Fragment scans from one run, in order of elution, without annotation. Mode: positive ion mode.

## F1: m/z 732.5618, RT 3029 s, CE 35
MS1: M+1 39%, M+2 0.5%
**weak [<10%]** 552.521
**strong [>50%]** 570.361

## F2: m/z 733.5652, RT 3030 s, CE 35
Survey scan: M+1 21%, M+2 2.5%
**weak [<10%]** 552.199, 553.632, 621.325
**medium [10-50%]** 570.466
**strong [>50%]** 571.421

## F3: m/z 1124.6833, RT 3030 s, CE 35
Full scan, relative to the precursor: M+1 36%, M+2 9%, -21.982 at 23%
**weak [<10%]** 864.642, 994.578, 995.620, 1037.670, 1038.593, 1096.747
**medium [10-50%]** 1105.859, 1106.662
**strong [>50%]** 1065.647, 1066.622

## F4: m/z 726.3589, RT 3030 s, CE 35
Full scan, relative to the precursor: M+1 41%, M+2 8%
**weak [<10%]** 276.073, 315.176, 360.983, 391.094, 428.734, 522.738, 577.540, 597.962, 632.304, 661.593, 721.432
**medium [10-50%]** 255.179, 367.161, 371.325, 595.682, 596.556, 609.601, 612.310, 613.707, 614.744, 628.601, 682.644, 689.301, 707.228
**strong [>50%]** 608.977, 613.105, 627.389, 708.413

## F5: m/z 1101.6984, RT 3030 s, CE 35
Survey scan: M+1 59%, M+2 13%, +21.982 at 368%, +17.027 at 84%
**weak [<10%]** 339.157, 357.250, 391.331, 486.359, 504.309, 514.284, 535.619, 619.445, 632.123, 637.245, 646.759, 664.708, 730.392, 745.363, 833.341, 834.468, 891.349, 892.448, 970.554, 988.450, 1073.217
**medium [10-50%]** 485.244, 607.286, 647.368, 1043.429, 1083.529
**strong [>50%]** 665.328

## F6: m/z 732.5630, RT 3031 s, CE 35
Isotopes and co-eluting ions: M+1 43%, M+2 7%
**weak [<10%]** 552.476, 619.491, 714.551
**strong [>50%]** 570.370

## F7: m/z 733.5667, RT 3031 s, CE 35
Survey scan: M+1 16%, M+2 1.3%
**weak [<10%]** 287.252, 314.374, 406.997, 417.322, 451.258, 481.403, 490.402, 521.307, 535.602, 553.965, 611.991, 619.485, 620.368, 635.870, 641.531, 677.309, 690.237, 699.311
**medium [10-50%]** 553.240, 621.312, 715.529, 716.629
**strong [>50%]** 570.702, 571.530

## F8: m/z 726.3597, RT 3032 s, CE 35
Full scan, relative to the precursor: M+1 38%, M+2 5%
**weak [<10%]** 274.246, 463.381, 468.407, 485.727, 546.455, 693.375, 717.293
**medium [10-50%]** 257.262, 300.192, 334.242, 340.388, 346.955, 407.346, 411.325, 428.957, 469.017, 470.974, 518.344, 602.896, 608.067, 609.275, 627.630, 628.419, 650.590, 716.613
**strong [>50%]** 613.472, 689.491, 708.449

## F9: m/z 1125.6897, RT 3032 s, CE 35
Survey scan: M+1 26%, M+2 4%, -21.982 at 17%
**weak [<10%]** 995.603, 996.656, 1038.652, 1039.594, 1096.667, 1097.659
**medium [10-50%]** 1106.579, 1107.663
**strong [>50%]** 1066.565, 1067.613

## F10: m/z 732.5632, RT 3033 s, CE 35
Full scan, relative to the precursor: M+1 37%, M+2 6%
**weak [<10%]** 552.561
**strong [>50%]** 570.390

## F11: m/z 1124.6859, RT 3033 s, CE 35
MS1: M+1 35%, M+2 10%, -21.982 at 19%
**weak [<10%]** 863.468, 994.533, 995.641, 1037.670, 1038.745, 1067.689, 1095.580, 1096.571
**medium [10-50%]** 1105.629, 1106.634
**strong [>50%]** 1065.643, 1066.609

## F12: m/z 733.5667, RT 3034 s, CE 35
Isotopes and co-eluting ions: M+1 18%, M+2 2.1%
**weak [<10%]** 407.723, 445.282, 451.169, 521.445, 535.464, 589.383, 603.373, 621.392, 675.149
**medium [10-50%]** 553.275, 570.343
**strong [>50%]** 571.474

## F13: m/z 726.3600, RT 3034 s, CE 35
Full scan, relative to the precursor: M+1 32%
**weak [<10%]** 217.149, 241.060, 265.301, 301.672, 306.077, 429.470, 446.287, 463.132, 523.501, 555.510, 558.497, 564.499, 576.484, 577.256, 590.294, 591.615, 597.376, 598.948, 609.106, 627.414, 662.472, 695.198, 708.619
**medium [10-50%]** 595.602, 614.113, 707.747
**strong [>50%]** 596.366, 613.372

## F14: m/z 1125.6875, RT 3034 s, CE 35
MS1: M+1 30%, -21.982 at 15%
**weak [<10%]** 864.612, 995.076, 995.797, 996.756, 1038.721, 1039.629, 1096.621, 1097.733
**medium [10-50%]** 1065.965, 1106.658, 1107.667
**strong [>50%]** 1066.691, 1067.647

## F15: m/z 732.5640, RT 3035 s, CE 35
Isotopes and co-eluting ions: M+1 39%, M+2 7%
**weak [<10%]** 552.555, 620.470, 714.465
**strong [>50%]** 570.333

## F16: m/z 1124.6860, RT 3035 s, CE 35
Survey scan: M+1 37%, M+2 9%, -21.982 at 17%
**weak [<10%]** 994.752, 995.697, 1038.653, 1067.651, 1096.712, 1105.661
**medium [10-50%]** 1065.630, 1106.649
**strong [>50%]** 1066.623

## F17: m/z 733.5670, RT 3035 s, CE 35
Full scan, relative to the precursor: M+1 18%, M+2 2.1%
**weak [<10%]** 453.209, 463.474, 520.578, 525.614, 552.821, 553.614, 611.921, 620.649, 621.456, 635.542, 639.788, 643.433, 715.386, 716.233
**medium [10-50%]** 570.528
**strong [>50%]** 571.516

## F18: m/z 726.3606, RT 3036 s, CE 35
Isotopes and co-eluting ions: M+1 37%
**medium [10-50%]** 329.307, 335.184, 444.283, 451.205, 460.133, 461.501, 475.376, 496.201, 497.480, 499.580, 545.306, 561.851, 599.593, 608.769, 610.593, 614.941, 627.412, 639.946, 651.485, 665.354, 666.823, 671.399, 688.893
**strong [>50%]** 613.300, 631.398, 655.568, 707.258, 708.482

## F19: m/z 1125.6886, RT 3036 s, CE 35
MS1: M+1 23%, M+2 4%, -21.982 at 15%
**weak [<10%]** 995.701, 996.643, 1038.570, 1039.662, 1097.728, 1106.552
**medium [10-50%]** 1066.520, 1107.641
**strong [>50%]** 1067.567

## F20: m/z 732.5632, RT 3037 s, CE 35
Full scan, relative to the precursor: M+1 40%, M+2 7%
**weak [<10%]** 552.551, 620.446
**strong [>50%]** 570.432

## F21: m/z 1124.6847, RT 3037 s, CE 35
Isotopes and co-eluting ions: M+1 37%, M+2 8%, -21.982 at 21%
**weak [<10%]** 994.566, 995.553, 1038.730, 1096.674, 1105.705
**medium [10-50%]** 1065.660, 1106.675
**strong [>50%]** 1066.644

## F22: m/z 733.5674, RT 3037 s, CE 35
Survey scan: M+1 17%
**weak [<10%]** 437.390, 478.853, 496.556, 515.330, 517.743, 520.002, 520.647, 528.528, 583.648, 593.492, 597.631, 598.886, 620.434, 687.821, 700.542, 715.834, 716.452
**medium [10-50%]** 553.207, 570.358, 621.495, 635.561
**strong [>50%]** 571.380

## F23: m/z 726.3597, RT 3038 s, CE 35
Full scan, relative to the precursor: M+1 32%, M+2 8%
**weak [<10%]** 313.389, 382.451, 384.406, 470.352, 483.267, 516.170, 627.949, 635.485, 640.153, 689.236
**medium [10-50%]** 379.310, 500.539, 515.266, 524.461, 529.215, 538.389, 555.617, 591.562, 608.348, 614.701, 631.566, 636.179, 641.440, 690.589
**strong [>50%]** 613.422, 708.257

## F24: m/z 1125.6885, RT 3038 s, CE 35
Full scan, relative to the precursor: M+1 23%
**weak [<10%]** 864.505, 865.491, 995.659, 996.682, 1038.795, 1039.656, 1096.672, 1097.726
**medium [10-50%]** 1066.151, 1106.661, 1107.638
**strong [>50%]** 1066.751, 1067.629

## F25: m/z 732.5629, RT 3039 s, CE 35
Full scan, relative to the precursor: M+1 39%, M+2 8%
**weak [<10%]** 552.575, 619.449, 620.521, 714.276
**strong [>50%]** 570.430

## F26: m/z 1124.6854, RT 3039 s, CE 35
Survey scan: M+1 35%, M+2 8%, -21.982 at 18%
**weak [<10%]** 863.469, 864.577, 994.557, 995.703, 1037.681, 1038.676, 1095.603, 1096.683
**medium [10-50%]** 1105.660, 1106.642
**strong [>50%]** 1065.623, 1066.599

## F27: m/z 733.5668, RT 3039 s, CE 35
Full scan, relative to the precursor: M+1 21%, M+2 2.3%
**weak [<10%]** 311.299, 413.403, 458.794, 463.422, 480.928, 491.405, 499.414, 635.398, 670.518, 689.613, 690.493, 697.478
**medium [10-50%]** 553.510, 570.279, 621.434, 715.320
**strong [>50%]** 571.492

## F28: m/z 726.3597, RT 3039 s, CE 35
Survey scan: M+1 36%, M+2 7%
**weak [<10%]** 389.255, 432.279, 497.549, 502.271, 547.563, 582.569, 597.390, 612.547, 614.812, 631.703, 655.565, 667.682, 693.657, 698.057, 698.847, 708.102
**medium [10-50%]** 403.188, 563.718, 595.479, 596.474, 622.292, 676.521, 692.715
**strong [>50%]** 613.488, 627.433, 707.335

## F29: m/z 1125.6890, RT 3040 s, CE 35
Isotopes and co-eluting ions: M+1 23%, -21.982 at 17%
**weak [<10%]** 995.647, 996.660, 1038.632, 1039.665, 1096.604, 1097.647
**medium [10-50%]** 1106.668, 1107.717
**strong [>50%]** 1066.628, 1067.613

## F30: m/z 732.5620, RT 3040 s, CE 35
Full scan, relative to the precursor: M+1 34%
**weak [<10%]** 552.512, 620.428
**strong [>50%]** 570.339

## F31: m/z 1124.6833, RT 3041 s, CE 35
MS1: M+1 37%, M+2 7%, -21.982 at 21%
**weak [<10%]** 994.622, 995.690, 1037.591, 1038.617, 1095.676, 1096.674
**medium [10-50%]** 1105.686, 1106.661
**strong [>50%]** 1065.621, 1066.645

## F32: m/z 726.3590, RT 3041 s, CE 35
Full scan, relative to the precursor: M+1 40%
**weak [<10%]** 332.870, 431.211, 463.041, 582.324, 646.849
**medium [10-50%]** 352.373, 415.084, 419.280, 462.271, 500.561, 515.333, 523.373, 525.183, 601.634, 609.443, 612.452, 614.283, 628.530, 631.752, 641.338, 655.788, 665.564, 670.909, 690.404, 707.194, 708.117, 708.764
**strong [>50%]** 613.518

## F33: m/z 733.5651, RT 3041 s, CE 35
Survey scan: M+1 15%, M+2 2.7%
**weak [<10%]** 395.308, 547.456, 548.614, 593.143, 600.141, 612.249, 613.386, 621.336, 635.097, 654.124, 657.266
**medium [10-50%]** 553.277, 570.705, 715.618
**strong [>50%]** 571.479

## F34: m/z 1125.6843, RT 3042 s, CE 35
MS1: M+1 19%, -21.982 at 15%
**weak [<10%]** 864.513, 995.602, 996.651, 1038.614, 1039.700, 1096.620, 1097.684
**medium [10-50%]** 1106.791, 1107.722
**strong [>50%]** 1066.536, 1067.616

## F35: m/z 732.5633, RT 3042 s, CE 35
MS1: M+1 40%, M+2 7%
**weak [<10%]** 520.314, 620.395, 714.521
**medium [10-50%]** 552.506
**strong [>50%]** 570.339

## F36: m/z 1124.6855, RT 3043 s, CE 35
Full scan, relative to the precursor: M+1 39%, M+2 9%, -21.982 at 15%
**weak [<10%]** 994.760, 995.684, 1038.701, 1067.574, 1096.677, 1105.728
**medium [10-50%]** 1065.651, 1106.682
**strong [>50%]** 1066.642

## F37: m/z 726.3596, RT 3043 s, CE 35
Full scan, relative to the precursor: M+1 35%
**weak [<10%]** 252.047, 297.889, 317.233, 363.216, 412.981, 465.548, 470.541, 497.249, 500.560, 524.620, 553.485, 609.275, 611.548, 614.072, 614.694, 630.051, 646.338
**medium [10-50%]** 596.375, 612.591, 627.478, 708.009
**strong [>50%]** 613.377

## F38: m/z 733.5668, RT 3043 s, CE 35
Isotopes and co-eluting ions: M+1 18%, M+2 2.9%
**weak [<10%]** 263.196, 280.069, 351.402, 379.325, 463.302, 478.936, 481.189, 491.101, 520.360, 535.756, 552.393, 553.411, 569.815, 577.292, 599.368, 611.908, 625.405, 635.523, 655.768, 657.036, 658.919, 673.634, 697.694, 715.053, 715.964
**medium [10-50%]** 570.467, 621.500
**strong [>50%]** 571.415

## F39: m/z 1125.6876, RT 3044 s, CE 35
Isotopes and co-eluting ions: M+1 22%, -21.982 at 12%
**weak [<10%]** 864.553, 899.571, 995.621, 996.630, 1038.678, 1039.573, 1096.642, 1097.636
**medium [10-50%]** 1065.961, 1106.732, 1107.664
**strong [>50%]** 1066.655, 1067.639

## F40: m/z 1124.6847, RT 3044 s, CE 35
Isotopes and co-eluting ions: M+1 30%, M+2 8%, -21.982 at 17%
**weak [<10%]** 864.564, 994.632, 995.693, 1037.603, 1038.608, 1095.634, 1096.606
**medium [10-50%]** 1105.703, 1106.651
**strong [>50%]** 1065.614, 1066.635

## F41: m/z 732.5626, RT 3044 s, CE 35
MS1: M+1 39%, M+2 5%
**weak [<10%]** 519.321, 520.285, 620.200, 714.415
**medium [10-50%]** 552.384
**strong [>50%]** 570.405

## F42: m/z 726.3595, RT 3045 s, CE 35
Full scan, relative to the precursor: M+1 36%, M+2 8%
**weak [<10%]** 314.923, 375.194, 458.127, 482.427, 595.260, 596.299, 609.510, 614.581, 640.436, 689.348
**medium [10-50%]** 331.347, 341.415, 371.278, 473.037, 552.951, 570.447, 581.559, 583.347, 627.497, 636.537, 641.576, 679.823, 699.134, 707.642, 708.325, 712.271, 718.112
**strong [>50%]** 613.358

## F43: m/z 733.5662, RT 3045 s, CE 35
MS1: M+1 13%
**weak [<10%]** 313.121, 330.332, 367.210, 453.345, 481.032, 507.837, 521.592, 530.561, 551.766, 553.466, 593.597, 594.461, 612.178, 621.389, 622.008, 628.130, 633.372, 635.027, 635.729, 655.451, 675.648, 697.406, 705.388, 717.815
**medium [10-50%]** 570.269, 715.869
**strong [>50%]** 571.412

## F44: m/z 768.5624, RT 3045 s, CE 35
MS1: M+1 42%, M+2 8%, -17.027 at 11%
**weak [<10%]** 228.156, 385.673, 412.451, 486.154, 489.140, 497.424, 519.273, 541.479, 553.124, 559.410, 569.443, 622.204, 627.649, 654.539, 704.103, 718.655, 722.418, 736.711, 749.734, 750.497
**medium [10-50%]** 491.223, 540.269, 571.491, 655.449, 656.326, 694.841, 733.323
**strong [>50%]** 589.418

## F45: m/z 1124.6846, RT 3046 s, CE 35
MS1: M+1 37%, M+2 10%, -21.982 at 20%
**weak [<10%]** 994.601, 995.596, 1038.658, 1067.552, 1096.693
**medium [10-50%]** 1105.776, 1106.639
**strong [>50%]** 1065.836, 1066.683

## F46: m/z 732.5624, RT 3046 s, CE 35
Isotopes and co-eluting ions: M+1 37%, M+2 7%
**weak [<10%]** 453.094, 454.291, 519.344, 520.395, 714.506
**medium [10-50%]** 552.491, 620.532
**strong [>50%]** 570.415

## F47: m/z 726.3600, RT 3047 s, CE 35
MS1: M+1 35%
**weak [<10%]** 317.071, 339.261, 352.327, 366.242, 390.116, 473.763, 498.776, 564.421, 622.452
**medium [10-50%]** 419.507, 459.385, 460.545, 513.975, 545.630, 595.737, 599.075, 609.442, 612.537, 613.574, 627.870, 637.018, 669.643, 674.635, 707.743, 709.413, 710.064
**strong [>50%]** 614.693

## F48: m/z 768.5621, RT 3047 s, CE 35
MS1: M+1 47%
**weak [<10%]** 233.289, 309.314, 417.470, 491.450, 497.564, 516.303, 540.673, 541.345, 559.416, 560.438, 601.462, 605.447, 625.309, 670.344, 715.232, 724.668, 733.115, 733.789, 736.360, 740.589, 749.818, 750.438
**medium [10-50%]** 519.523, 554.454, 571.509, 655.361, 656.402
**strong [>50%]** 589.406

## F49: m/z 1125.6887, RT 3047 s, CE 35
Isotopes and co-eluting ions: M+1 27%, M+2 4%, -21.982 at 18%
**weak [<10%]** 864.563, 995.664, 996.703, 1038.656, 1039.677, 1096.660, 1097.610
**medium [10-50%]** 1106.654, 1107.651
**strong [>50%]** 1066.580, 1067.588

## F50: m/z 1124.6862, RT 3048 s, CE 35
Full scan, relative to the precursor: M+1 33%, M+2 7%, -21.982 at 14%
**weak [<10%]** 864.389, 994.492, 995.576, 1038.681, 1067.589, 1095.597, 1096.740
**medium [10-50%]** 1065.659, 1105.779, 1106.626
**strong [>50%]** 1066.629

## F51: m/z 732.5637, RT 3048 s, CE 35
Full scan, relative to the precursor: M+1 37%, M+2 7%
**weak [<10%]** 453.208, 454.173, 519.257, 520.465, 595.536, 598.413, 622.449, 714.271, 714.941
**medium [10-50%]** 552.429, 620.393
**strong [>50%]** 570.423

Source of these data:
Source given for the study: Brassica oleracea var. capitata
Instrument: LTQ-FT (Thermo Fisher Scientific)
Sample: tissue: leaf; cultivar: Satsuki Jouou; organism: Brassica oleracea var. capitata
Project: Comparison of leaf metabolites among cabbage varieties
